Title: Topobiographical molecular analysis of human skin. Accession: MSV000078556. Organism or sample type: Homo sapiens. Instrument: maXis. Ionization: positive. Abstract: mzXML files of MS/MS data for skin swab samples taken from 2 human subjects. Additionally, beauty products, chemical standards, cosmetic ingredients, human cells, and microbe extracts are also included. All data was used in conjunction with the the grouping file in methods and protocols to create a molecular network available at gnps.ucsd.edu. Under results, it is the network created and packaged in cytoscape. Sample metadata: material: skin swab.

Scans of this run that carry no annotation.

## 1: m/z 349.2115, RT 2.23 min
- STRONG: 185.0803
- MEDIUM: 186.0821 / 139.0377 / 125.0594
- WEAK: 341.1562 / 331.1865 / 315.1940 / 304.9877 / 289.2047 / 277.1509 / 265.1270 / 247.1236 / 223.1146 / 209.0843 / 197.0824 / 191.0711 / 190.0309 / 189.1121 / 189.0182 / 187.1063 / 187.0817 / 165.0671 / 154.0620 / 151.0993 / 141.0564 / 127.0396 / 118.0857 / 96.9964

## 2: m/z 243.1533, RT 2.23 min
- STRONG: 197.1276
- MEDIUM: 198.1287 / 132.1024 / 129.0669
- WEAK: 241.1684 / 241.1440 / 241.1062 / 233.1256 / 216.0588 / 207.1337 / 205.1248 / 196.8357 / 189.0811 / 178.0144 / 169.1241 / 167.1045 / 166.0879 / 157.1313 / 153.0948 / 150.1112 / 145.1112 / 139.0799 / 125.0982 / 124.0796 / 119.0404 / 110.0685 / 105.8790 / 95.0502

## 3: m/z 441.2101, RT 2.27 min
- STRONG: 439.2930 / 439.1638 / 438.7639 / 438.2435 / 435.2395 / 376.2361 / 373.7144 / 348.1284 / 344.1114 / 324.0899 / 312.1753 / 310.1517 / 287.1022 / 277.0682 / 274.0549 / 268.1365 / 257.0764 / 251.1341 / 248.0621 / 235.1273 / 233.0710 / 227.0519 / 218.1152 / 213.0882 / 205.0024 / 154.0586 / 149.0631 / 116.9670

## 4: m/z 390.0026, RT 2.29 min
- STRONG: 134.0445
- MEDIUM: 385.4708 / 380.9667 / 356.2294 / 246.0809 / 245.0758 / 129.1028
- WEAK: 388.1649 / 385.9621 / 385.7328 / 382.2144 / 352.2175 / 299.2065 / 263.0879 / 250.1711 / 245.1818 / 227.0659 / 209.0877 / 186.1252 / 182.0802 / 135.0490 / 116.0347

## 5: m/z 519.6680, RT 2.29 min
- STRONG: 518.1422 / 516.9965 / 515.7450 / 509.8651 / 509.2322 / 499.7474 / 498.3437 / 473.8596 / 471.2406 / 467.2595 / 414.2252 / 372.1866 / 371.7418 / 338.1190 / 337.1006 / 327.1972 / 325.2222 / 301.1433 / 251.1285 / 186.1230 / 171.1090 / 166.0880 / 129.1046
- MEDIUM: 409.7221 / 237.0154 / 163.0740 / 155.1157 / 143.1172

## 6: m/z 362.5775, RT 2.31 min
- STRONG: 163.0753
- MEDIUM: 164.0797 / 143.1177 / 105.0348
- WEAK: 360.2091 / 344.1548 / 342.1982 / 328.1978 / 326.8484 / 285.0847 / 246.0873 / 243.1302 / 242.1206 / 226.1064 / 223.0495 / 214.1169 / 213.1494 / 209.1510 / 197.0340 / 189.0840 / 183.1118 / 181.0702 / 172.9056 / 171.1107 / 129.1038 / 115.0783 / 105.0583 / 86.0993

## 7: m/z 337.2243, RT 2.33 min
- STRONG: 335.2174 / 332.9380 / 332.6985 / 328.1940 / 322.1673 / 299.0966 / 240.1323 / 227.1749 / 202.1403 / 185.0892 / 175.0696 / 173.1308 / 129.1048
- MEDIUM: 316.2000 / 308.1697 / 304.0824 / 288.0497 / 270.0413 / 264.1278 / 257.1658 / 229.1600 / 209.0992 / 176.8228 / 157.1339

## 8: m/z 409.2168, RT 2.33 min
- STRONG: 407.1748 / 403.1924 / 394.2245 / 393.1791 / 384.1874 / 383.2294 / 357.6936 / 331.1180 / 321.2009 / 294.1726 / 289.0629 / 271.1238 / 267.0601 / 249.1124 / 243.1332 / 233.1638 / 225.1059 / 221.9640 / 173.0834 / 165.0570 / 159.0763 / 149.0608 / 136.0764 / 135.0786 / 120.0785 / 110.0707
- MEDIUM: 148.0600 / 106.0313

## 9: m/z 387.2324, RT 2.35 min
- STRONG: 207.1391
- MEDIUM: 161.1329 / 149.0954 / 123.0787
- WEAK: 372.2095 / 371.2231 / 251.1374 / 229.0788 / 225.1478 / 221.1431 / 215.0198 / 209.1470 / 208.1417 / 203.0629 / 201.0478 / 189.1282 / 179.1473 / 174.0289 / 168.0849 / 163.1098 / 148.1011 / 135.1168 / 133.0850 / 130.0678 / 123.0476 / 113.0583 / 105.0705 / 91.0536

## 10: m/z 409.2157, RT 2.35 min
- STRONG: 407.4153 / 407.1828 / 406.7173 / 393.6879 / 385.6893 / 380.6921 / 360.1571 / 335.1606 / 279.1174 / 262.1058 / 259.0792 / 251.0839 / 250.0717 / 237.1164 / 227.0491 / 213.0797 / 181.1023 / 175.0244 / 136.0773 / 124.0400 / 105.0298
- MEDIUM: 316.1046 / 268.0843 / 260.1620 / 197.1652 / 187.1424 / 167.1016 / 129.1037

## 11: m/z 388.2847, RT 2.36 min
- STRONG: 371.2278 / 207.1384
- MEDIUM: 372.2302 / 208.1420 / 189.1275 / 177.1120 / 149.0959 / 133.0864
- WEAK: 373.2326 / 327.2012 / 283.1751 / 225.1518 / 221.1409 / 188.1129 / 166.1316 / 163.1136 / 161.1338 / 151.1443 / 147.1101 / 143.1184 / 135.1183 / 125.0961 / 123.0794 / 119.0856 / 113.0596 / 107.0869 / 105.0697 / 95.0845

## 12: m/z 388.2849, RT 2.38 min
- STRONG: 371.2261 / 207.1374
- MEDIUM: 372.2305 / 221.1386 / 177.1121 / 149.0951 / 133.0857
- WEAK: 327.2009 / 309.1906 / 283.1743 / 265.1611 / 247.1300 / 225.1515 / 209.1506 / 208.1417 / 190.1304 / 189.1281 / 179.1437 / 178.1137 / 165.1272 / 163.1099 / 161.1319 / 134.0420 / 123.0798 / 120.0812 / 119.0849 / 113.0610 / 95.0871

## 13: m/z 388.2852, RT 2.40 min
- STRONG: 371.2281 / 207.1377 / 133.0863
- MEDIUM: 372.2311 / 208.1402 / 189.1260 / 177.1123 / 161.1310 / 149.0958 / 134.0453
- WEAK: 373.2319 / 327.2030 / 225.1514 / 221.1378 / 209.1498 / 179.1431 / 178.1111 / 165.1244 / 163.1115 / 150.0998 / 147.1179 / 135.1171 / 129.0991 / 123.0808 / 119.0870 / 113.0603 / 110.0710 / 95.0868

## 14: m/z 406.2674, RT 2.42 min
- STRONG: 400.2365 / 389.2148 / 275.1730 / 270.1454 / 175.0707 / 147.0764 / 129.1007
- MEDIUM: 403.2013 / 401.2407 / 398.9757 / 368.1871 / 356.2022 / 349.1750 / 344.7084 / 311.1741 / 288.1574 / 250.0712 / 228.1348 / 222.1239 / 214.1227 / 201.1182 / 198.1242 / 176.0762 / 147.1139 / 143.1183 / 130.0859 / 120.0849 / 102.0521

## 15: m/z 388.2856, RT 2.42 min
- STRONG: 371.2273
- MEDIUM: 372.2303 / 221.1363 / 177.1125 / 133.0862
- WEAK: 353.2140 / 327.2062 / 309.2027 / 283.1788 / 276.1527 / 273.1506 / 271.1794 / 265.1634 / 239.1467 / 222.1439 / 209.1525 / 208.1397 / 207.1364 / 201.1222 / 195.1212 / 189.1262 / 179.1371 / 143.1183 / 135.0971 / 134.0858 / 134.0454 / 129.1038 / 91.0517

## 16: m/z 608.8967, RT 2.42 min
- STRONG: 365.1371 / 270.1421
- MEDIUM: 559.3173 / 551.7136 / 541.2905 / 531.7604 / 528.1172 / 487.3358 / 469.2871 / 459.7274 / 455.6696 / 435.6544 / 410.2308 / 403.1963 / 390.1649 / 366.1389 / 364.1258 / 337.1069 / 297.1707 / 297.1333 / 293.1436 / 274.0813 / 267.1545 / 265.1034 / 240.1320 / 215.1393 / 173.1252 / 116.0764

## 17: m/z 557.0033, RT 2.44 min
- STRONG: 365.1406 / 347.1432 / 129.1031
- MEDIUM: 555.2663 / 554.2457 / 545.7151 / 540.8816 / 539.5230 / 516.0247 / 512.6249 / 482.2253 / 476.2948 / 426.0104 / 385.1037 / 384.7058 / 382.7157 / 265.1400 / 254.0919 / 253.0954 / 241.1284 / 226.0734 / 212.1750 / 209.0991 / 200.0735 / 180.0869 / 169.0528 / 159.1105 / 102.0579

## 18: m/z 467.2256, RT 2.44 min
- STRONG: 464.8014 / 407.1021 / 374.1412 / 348.1248 / 334.1566 / 319.1411 / 308.1487 / 299.1733 / 299.0794 / 244.0876 / 213.1173 / 184.1086 / 165.0565 / 150.0650 / 147.0746 / 136.0509 / 129.1000
- MEDIUM: 350.7263 / 337.1580 / 243.0897 / 215.1043 / 208.0396 / 187.1124 / 180.0415 / 169.1019 / 158.9961 / 107.0484 / 95.0483

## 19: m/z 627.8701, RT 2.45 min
- STRONG: 579.2853 / 480.2192 / 365.1933 / 352.1611 / 283.1526 / 253.0936 / 110.0714
- MEDIUM: 595.2831 / 580.2853 / 551.2958 / 481.2205 / 447.2497 / 440.2115 / 411.7115 / 390.2219 / 365.1332 / 343.2007 / 337.1967 / 334.1602 / 333.6809 / 284.1559 / 265.1423 / 229.1158 / 221.0780 / 215.1030 / 199.1080 / 187.1064 / 129.0660

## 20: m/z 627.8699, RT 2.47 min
- STRONG: 579.2872 / 480.2194 / 283.1527
- MEDIUM: 580.2886 / 557.2979 / 529.3066 / 503.7935 / 480.2617 / 456.2747 / 455.2225 / 454.7365 / 447.2516 / 390.7289 / 390.2298 / 374.1913 / 365.1849 / 365.1365 / 363.1270 / 352.1661 / 337.1997 / 337.1029 / 333.6796 / 265.1454 / 253.0918 / 249.0904 / 215.1077 / 129.1009 / 101.0691

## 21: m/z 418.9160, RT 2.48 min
- STRONG: 413.2143 / 412.8795 / 383.8648 / 221.0778 / 106.0495
- MEDIUM: 417.2270 / 412.4147 / 406.8922 / 384.2064 / 373.0768 / 356.2361 / 354.6955 / 353.1606 / 352.1629 / 334.1508 / 324.1710 / 311.1733 / 254.0919 / 253.0892 / 238.1369 / 237.1327 / 235.0879 / 203.0697 / 181.0942 / 137.0656 / 129.0983 / 110.0702 / 101.0741

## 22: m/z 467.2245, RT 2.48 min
- STRONG: 465.1867 / 464.1631 / 461.2549 / 430.6891 / 413.9059 / 413.2549 / 379.1613 / 375.1227 / 346.0802 / 340.1253 / 325.2077 / 305.1754 / 283.1463 / 279.1007 / 278.0985 / 270.1524 / 265.1514 / 257.1276 / 253.0725 / 252.1214 / 221.1265 / 215.1393 / 214.1278 / 209.0790 / 183.0705 / 168.0822 / 143.0898 / 110.0707

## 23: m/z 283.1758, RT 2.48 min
- STRONG: 281.1348 / 265.1431 / 260.0862 / 251.0919 / 247.2383
- MEDIUM: 268.0822 / 265.2016 / 247.1330 / 245.1151 / 239.1382 / 236.0835 / 229.1209 / 227.0782 / 222.1566 / 218.0713 / 203.0798 / 200.0567 / 198.0036 / 191.0657 / 182.1644 / 180.1403 / 157.1090 / 152.1178 / 137.1360 / 137.0220 / 128.0644 / 105.0685 / 91.0552

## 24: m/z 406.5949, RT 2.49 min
- STRONG: 400.8953 / 400.2192 / 175.0717 / 173.1290 / 147.1157 / 147.0770 / 129.1027 / 129.0668
- MEDIUM: 404.1008 / 401.2409 / 400.7470 / 375.1533 / 345.2115 / 341.2597 / 327.2365 / 312.2140 / 288.1561 / 270.1436 / 240.1350 / 226.1233 / 221.0466 / 209.1192 / 201.1218 / 197.1227 / 173.0529 / 143.0470 / 130.0867 / 102.0552

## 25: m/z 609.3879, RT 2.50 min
- STRONG: 365.1351 / 337.1019 / 283.1446 / 267.1592 / 267.1188 / 265.1401 / 129.0981
- MEDIUM: 605.9661 / 602.4474 / 586.6486 / 563.2898 / 524.9421 / 493.8797 / 460.1581 / 438.7474 / 437.7865 / 401.2465 / 391.2103 / 297.1639 / 293.1436 / 289.0797 / 281.1372 / 280.1317 / 269.1320 / 268.1614 / 231.1174 / 189.1194 / 120.0839

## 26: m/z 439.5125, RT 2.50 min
- STRONG: 437.2356
- MEDIUM: 435.2270 / 434.9734 / 430.7255 / 430.4730
- WEAK: 435.7220 / 435.4800 / 431.2248 / 430.9716 / 408.9614 / 408.7150 / 352.1614 / 337.1919 / 335.1645 / 298.1454 / 280.1281 / 253.0921 / 223.1325 / 221.0778 / 189.0871 / 186.1210 / 181.0581 / 171.0771 / 159.1128 / 143.1183 / 129.1017 / 110.0718 / 106.0500

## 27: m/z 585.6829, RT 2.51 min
- STRONG: 579.6296 / 579.2921 / 343.1982 / 337.1058 / 217.0826 / 203.0670 / 199.0692 / 129.1030 / 110.0705
- MEDIUM: 583.2863 / 490.7393 / 481.7377 / 480.2179 / 412.2128 / 369.1876 / 353.1721 / 352.1629 / 324.1822 / 298.1467 / 267.1569 / 253.0936 / 189.0882 / 187.1037 / 186.1227 / 171.0736 / 161.0541 / 134.0463 / 102.0546

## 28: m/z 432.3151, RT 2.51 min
- STRONG: 415.2536
- MEDIUM: 416.2566 / 177.1109 / 133.0866
- WEAK: 417.2585 / 398.6740 / 371.2268 / 353.2235 / 328.2248 / 327.2056 / 319.1826 / 313.0789 / 309.1907 / 303.0812 / 302.1489 / 284.1086 / 283.1774 / 278.0952 / 265.1666 / 257.0925 / 252.1119 / 222.1356 / 221.1387 / 197.0793 / 178.1173 / 177.1852 / 175.0932 / 135.1007

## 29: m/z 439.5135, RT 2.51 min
- STRONG: 437.2361
- WEAK: 435.7229 / 435.4784 / 435.2229 / 434.9774 / 430.7206 / 430.4727 / 253.0939 / 221.0744 / 129.1035 / 106.0488

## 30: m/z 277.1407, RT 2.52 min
- STRONG: 231.1134 / 166.0856 / 120.0806
- MEDIUM: 260.1893 / 232.1124 / 121.0860 / 103.0546
- WEAK: 275.1522 / 257.2473 / 243.1601 / 237.1212 / 224.0333 / 217.0800 / 215.0664 / 203.1132 / 199.1382 / 188.1746 / 185.0973 / 170.0677 / 167.0868 / 158.0949 / 136.0655 / 121.0292 / 115.0420 / 106.0387 / 104.0577 / 95.0812 / 93.0680

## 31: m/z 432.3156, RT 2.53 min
- STRONG: 415.2536
- MEDIUM: 416.2583 / 221.1382 / 177.1127 / 133.0856
- WEAK: 429.1721 / 417.2619 / 397.2427 / 372.2304 / 371.2304 / 328.2033 / 327.1997 / 309.1895 / 303.0917 / 293.1045 / 265.1653 / 250.0751 / 223.1534 / 222.1399 / 219.1201 / 213.1238 / 203.1309 / 180.0710 / 134.0920 / 131.0706 / 129.1060 / 116.0715

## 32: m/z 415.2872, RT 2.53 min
- STRONG: 177.1131 / 133.0861
- MEDIUM: 371.2268 / 265.1653 / 221.1393
- WEAK: 413.1525 / 394.2483 / 390.6602 / 379.2001 / 372.2429 / 351.1958 / 339.7112 / 328.2103 / 324.0937 / 321.8071 / 307.1010 / 255.1644 / 250.0799 / 215.1365 / 215.1131 / 203.0402 / 199.1102 / 195.0853 / 181.0488 / 179.1145 / 178.1142 / 134.0844 / 117.0902

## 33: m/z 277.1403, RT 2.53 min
- STRONG: 231.1118 / 166.0871 / 120.0808
- MEDIUM: 167.0902 / 103.0544
- WEAK: 260.1101 / 259.1083 / 232.1160 / 215.1074 / 207.1431 / 192.9916 / 186.0900 / 175.0823 / 168.0999 / 160.0508 / 149.0973 / 146.0997 / 141.0967 / 137.0616 / 133.1057 / 133.0644 / 121.0810 / 121.0314 / 109.0988 / 99.0792 / 97.0279 / 93.0738 / 92.0486

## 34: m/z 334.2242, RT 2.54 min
- STRONG: 149.0597
- MEDIUM: 247.1643 / 215.1284 / 161.1418 / 160.1313 / 150.0640 / 147.0747 / 105.0330
- WEAK: 332.1391 / 301.1254 / 277.1066 / 270.1525 / 248.0843 / 229.1571 / 221.0911 / 217.0449 / 201.1663 / 194.1146 / 175.0686 / 173.1296 / 167.0657 / 159.1065 / 147.9826 / 145.0969 / 128.0667 / 119.0492 / 103.0505 / 102.0549

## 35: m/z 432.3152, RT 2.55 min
- STRONG: 415.2541
- MEDIUM: 416.2560 / 177.1116 / 133.0867
- WEAK: 430.2039 / 417.2592 / 372.2383 / 371.2258 / 327.2009 / 309.1920 / 283.1746 / 265.1606 / 239.1447 / 221.1389 / 178.1180 / 134.0894 / 131.0704

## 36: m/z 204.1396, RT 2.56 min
- STRONG: 158.1172
- MEDIUM: 159.1202 / 143.1062
- WEAK: 202.1810 / 195.0658 / 193.0827 / 191.0520 / 186.1076 / 175.0901 / 171.0829 / 169.1176 / 165.0953 / 163.0706 / 147.1132 / 132.1012 / 123.1217 / 117.9734 / 105.0318 / 103.0546 / 102.0580

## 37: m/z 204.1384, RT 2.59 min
- STRONG: 158.1189 / 143.1070
- MEDIUM: 202.1797
- WEAK: 195.0602 / 192.0453 / 186.1162 / 185.0810 / 182.0694 / 176.0754 / 165.0901 / 160.0381 / 159.1221 / 151.0750 / 144.1111 / 135.0763 / 133.1079 / 132.1000 / 127.0763 / 125.9871 / 123.1513 / 121.1026 / 112.0906 / 109.0592 / 108.0752 / 103.0727 / 99.0851 / 98.0685 / 86.0955

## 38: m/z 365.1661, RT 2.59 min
- STRONG: 363.1979 / 234.1230
- MEDIUM: 363.1505
- WEAK: 360.0927 / 357.6822 / 335.0912 / 329.0661 / 312.1578 / 288.1171 / 287.0483 / 284.0716 / 278.0744 / 271.0987 / 268.1756 / 258.8103 / 249.0609 / 243.0948 / 236.0704 / 232.1371 / 219.9985 / 214.0442 / 204.1307 / 187.1070 / 183.0956 / 183.0660 / 157.0441 / 145.0514 / 143.0945

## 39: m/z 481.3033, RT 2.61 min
- STRONG: 315.1191 / 137.0583
- MEDIUM: 478.5145 / 472.9205 / 472.2549 / 452.1820 / 451.1702 / 446.2670 / 432.2481 / 431.1511 / 403.2401 / 394.1217 / 369.8578 / 325.2291 / 316.1299 / 309.1685 / 297.1082 / 288.2116 / 277.1057 / 265.0897 / 240.1303 / 186.8324 / 179.0718 / 175.0742 / 165.0620 / 151.0798 / 138.0611 / 120.0826

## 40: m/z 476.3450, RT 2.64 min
- STRONG: 459.2810
- MEDIUM: 460.2837 / 177.1125 / 133.0866
- WEAK: 461.2863 / 415.2557 / 371.2263 / 353.2164 / 327.2000 / 309.1946 / 283.1760 / 265.1639 / 221.1385

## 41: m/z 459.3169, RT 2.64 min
- STRONG: 177.1104 / 133.0854
- MEDIUM: 265.1607 / 239.0885 / 221.1384
- WEAK: 457.1831 / 456.6548 / 441.2655 / 441.2341 / 416.2534 / 415.2464 / 387.8788 / 371.2269 / 328.2062 / 327.2036 / 317.1416 / 309.1859 / 283.1730 / 239.1481 / 227.1269 / 195.1241 / 178.1180 / 175.0934 / 145.0442 / 136.0787 / 134.0891 / 131.0735 / 103.0565

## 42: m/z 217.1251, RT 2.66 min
- STRONG: 173.0811 / 155.0703
- MEDIUM: 111.0441
- WEAK: 201.0912 / 199.0970 / 191.1049 / 189.0925 / 174.0840 / 156.0738 / 129.0546 / 127.0742 / 101.0597

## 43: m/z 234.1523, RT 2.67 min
- STRONG: 217.1072
- MEDIUM: 218.1088 / 173.0821
- WEAK: 219.1032 / 218.0800 / 214.0734 / 200.0989 / 199.0977 / 189.0892 / 188.0683 / 181.0621 / 175.0770 / 174.0851 / 170.0625 / 169.0605 / 159.0811 / 156.0795 / 155.0699 / 141.0234 / 140.0524 / 137.0569 / 129.0743 / 129.0540 / 116.0593 / 113.0611 / 112.0465 / 111.0441 / 105.0307

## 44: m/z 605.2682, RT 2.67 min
- STRONG: 602.7167 / 602.2051 / 365.1356 / 263.1238 / 250.1135 / 249.1125
- MEDIUM: 603.7240 / 590.1934 / 583.9022 / 496.1846 / 483.1577 / 471.2144 / 471.1454 / 462.8917 / 395.1075 / 366.7255 / 366.6874 / 291.1251 / 272.1592 / 271.0419 / 267.1167 / 250.0484 / 237.0918 / 204.0726 / 198.0818 / 172.0569 / 130.0497 / 121.0987

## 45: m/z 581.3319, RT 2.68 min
- STRONG: 365.1357
- MEDIUM: 366.1385
- WEAK: 488.7632 / 487.2026 / 427.1823 / 417.1509 / 367.1440 / 358.1662 / 344.1444 / 337.1035 / 330.1708 / 329.0950 / 303.2047 / 286.1430 / 268.1224 / 267.1247 / 249.1137 / 245.0767 / 239.0882 / 205.1362 / 204.1326 / 201.1264 / 199.0770 / 187.0727 / 181.0487 / 167.0736 / 159.0772 / 129.1028

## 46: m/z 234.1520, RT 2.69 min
- STRONG: 217.1079
- MEDIUM: 173.0809
- WEAK: 219.1014 / 218.1110 / 201.0910 / 199.0963 / 189.0917 / 174.0835 / 155.0704 / 129.0545 / 111.0434

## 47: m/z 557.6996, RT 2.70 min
- STRONG: 555.2922 / 338.1137 / 337.1025 / 282.1681 / 182.0522 / 181.0484 / 129.1017
- MEDIUM: 555.6479 / 552.0003 / 550.7519 / 543.9330 / 538.2860 / 508.6533 / 465.9379 / 451.2115 / 431.1924 / 403.1586 / 344.1034 / 343.1036 / 339.1190 / 321.6963 / 299.1950 / 285.1696 / 247.1192 / 229.1220 / 199.0593 / 132.1105 / 110.0616

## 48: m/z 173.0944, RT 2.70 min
- STRONG: 155.0719 / 111.0447
- MEDIUM: 160.0784 / 155.9845 / 153.1174 / 150.0747 / 147.0769 / 135.0555 / 130.0474 / 127.0648 / 112.0443 / 105.0705 / 104.0621 / 101.0601 / 99.0465 / 87.8924
- WEAK: 171.0986 / 156.0769 / 132.0085 / 109.1052

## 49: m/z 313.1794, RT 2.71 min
- STRONG: 149.0600
- MEDIUM: 151.0377 / 120.0814 / 105.0335
- WEAK: 311.1458 / 297.1385 / 295.0782 / 289.0932 / 289.0435 / 279.1556 / 279.0873 / 277.1443 / 259.1303 / 238.0479 / 237.1377 / 236.0870 / 225.0894 / 181.0517 / 169.0475 / 167.1083 / 157.1009 / 151.0652 / 150.0620 / 142.0784 / 120.0556 / 106.0363 / 103.0548 / 91.0574

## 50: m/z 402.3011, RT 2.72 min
- STRONG: 385.2421
- MEDIUM: 386.2475 / 235.1595 / 191.1248 / 177.1137 / 147.1028 / 133.0856 / 103.0752
- WEAK: 400.2258 / 400.1980 / 370.1369 / 315.1541 / 296.1432 / 250.1079 / 245.0588 / 236.0824 / 233.0527 / 221.1363 / 220.0850 / 215.0254 / 191.0738 / 189.0865 / 186.0423 / 151.1115 / 149.0170 / 132.1044 / 120.0773 / 113.0730

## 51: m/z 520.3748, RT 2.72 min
- STRONG: 503.3044
- MEDIUM: 504.3055 / 459.2823 / 219.1015 / 177.1117 / 133.0873
- WEAK: 506.5163 / 505.3121 / 485.2862 / 460.2788 / 441.1241 / 397.2395 / 371.2202 / 353.2178 / 337.1005 / 329.1020 / 327.1941 / 310.1935 / 309.1894 / 283.1674 / 266.1736 / 239.0938 / 237.1144 / 237.0794 / 229.1507 / 221.1378 / 185.1728 / 129.0719
